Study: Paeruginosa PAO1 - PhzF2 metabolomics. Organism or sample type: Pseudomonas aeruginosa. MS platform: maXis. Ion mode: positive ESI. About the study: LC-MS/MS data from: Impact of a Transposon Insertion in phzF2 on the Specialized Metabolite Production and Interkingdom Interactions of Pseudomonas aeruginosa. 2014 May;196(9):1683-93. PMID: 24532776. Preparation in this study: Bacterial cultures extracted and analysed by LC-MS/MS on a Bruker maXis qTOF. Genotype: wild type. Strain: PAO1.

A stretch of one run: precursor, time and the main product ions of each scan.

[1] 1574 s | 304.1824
146.0617;115
158.0607;259
159.0676;296
160.0738;138
162.0547;213
176.0705;218
184.0769;123
198.0922;244
286.1807;999
287.1836;181

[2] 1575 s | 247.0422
130.0636;77
131.0664;61
158.0653;62
159.0677;583
160.0715;954
161.0737;128
172.0755;167
173.0793;348
244.1694;204
245.1722;999

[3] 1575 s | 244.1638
159.0683;999
160.0717;150
172.0760;333
173.0813;83

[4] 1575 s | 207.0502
128.0498;165
129.0476;81
130.0386;86
152.0488;698
153.0464;215
170.0601;230
171.0555;198
179.0606;999
180.0620;275
181.0605;113

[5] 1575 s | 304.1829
130.0663;343
159.0684;571
160.0754;200
162.0555;217
172.0742;180
174.0558;189
184.0768;267
198.0905;419
286.1799;999
287.1862;222

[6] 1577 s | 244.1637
159.0686;999
160.0729;141
172.0764;249
173.0820;63

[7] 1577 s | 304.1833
130.0638;233
158.0611;241
159.0673;442
160.0745;244
176.0728;230
184.0768;370
198.0929;616
226.1194;177
286.1815;999
287.1840;169

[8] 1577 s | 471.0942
112.0785;50
129.1040;56
244.1666;162
244.9386;61
245.1682;87
247.0477;999
248.0511;130
249.0573;61
265.0602;95
269.0366;114

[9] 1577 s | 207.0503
127.0584;81
129.0489;84
130.0395;126
152.0503;269
153.0454;315
170.0651;246
171.0523;120
172.0566;81
179.0618;999
180.0587;221

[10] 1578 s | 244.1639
159.0686;999
160.0723;101
172.0763;240
173.0826;72

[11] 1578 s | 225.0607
152.0499;65
153.0460;40
171.0564;34
179.0613;999
180.0635;172
197.0713;60
207.0562;135

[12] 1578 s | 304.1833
158.0613;183
159.0680;580
162.0555;359
172.0762;167
176.0714;290
184.0773;205
198.0918;296
199.0973;217
286.1812;999
287.1824;485

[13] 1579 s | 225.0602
152.0495;82
179.0609;999
180.0632;187
181.0722;36
197.0710;44
207.0564;154

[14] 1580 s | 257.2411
116.0518;123
144.0461;138
158.0636;89
159.0677;999
162.0570;245
172.0766;478
175.0639;89
186.0914;352
188.0684;104
200.1061;98

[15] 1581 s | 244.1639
159.0687;999
160.0731;109
172.0766;251
173.0824;65

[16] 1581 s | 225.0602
128.0534;31
152.0506;46
170.0642;34
171.0643;37
179.0607;999
180.0624;136
181.0746;72
197.0715;78
207.0557;153
225.0633;41

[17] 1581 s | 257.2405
116.0497;59
130.0667;45
144.0433;61
158.0605;113
159.0684;999
162.0553;226
172.0759;311
173.0853;66
186.0921;401
200.1095;98

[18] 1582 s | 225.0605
118.9429;54
128.0441;39
129.0460;67
153.0458;109
171.0558;75
179.0606;999
180.0636;217
181.0752;41
197.0719;131
207.0546;195

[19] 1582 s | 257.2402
130.0644;46
144.0435;63
158.0606;56
159.0683;999
162.0560;244
172.0763;258
175.0623;46
176.0681;37
186.0920;317
214.1214;48

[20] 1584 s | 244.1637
130.0653;39
146.0605;31
159.0684;999
160.0724;196
172.0761;471
173.0825;117
186.0908;48

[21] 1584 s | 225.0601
114.9640;53
116.9733;66
126.0519;56
128.0556;56
153.0443;105
179.0607;999
180.0618;107
197.0720;137
198.0778;77
207.0575;246

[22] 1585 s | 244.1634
146.0618;32
159.0684;999
160.0726;129
172.0755;303
173.0820;107

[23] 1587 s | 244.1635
120.0375;56
146.0650;56
147.0586;59
150.0485;67
159.0684;999
160.0765;150
172.0753;204
173.0829;56
174.0902;59
186.0477;62

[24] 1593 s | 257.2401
130.0654;70
144.0454;77
158.0596;123
159.0683;999
162.0550;303
172.0755;253
175.0639;54
186.0917;458
200.1069;56
214.1232;57

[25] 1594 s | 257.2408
130.0673;99
144.0449;61
158.0611;83
159.0682;999
162.0564;156
172.0759;461
173.0838;89
175.0634;99
186.0918;294
200.1073;80

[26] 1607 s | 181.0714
102.0341;500
127.0572;326
130.0410;500
131.0452;543
154.0673;999
155.0614;500
179.0654;564

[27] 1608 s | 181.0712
93.0721;571
140.9639;476
153.0594;500
154.0646;999
155.0679;880
168.0722;500
171.0472;452
179.0586;547

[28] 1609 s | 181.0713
96.9384;292
115.0599;308
127.0540;338
129.0452;338
145.0714;415
146.0613;384
154.0661;953
155.0598;999
171.0608;308
179.0628;369

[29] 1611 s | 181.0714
100.9294;350
130.0410;316
130.0638;383
154.0635;999
155.0624;316
164.9011;383
179.0653;732

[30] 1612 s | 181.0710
86.9866;456
129.0482;347
130.0730;456
154.0634;565
179.0601;999
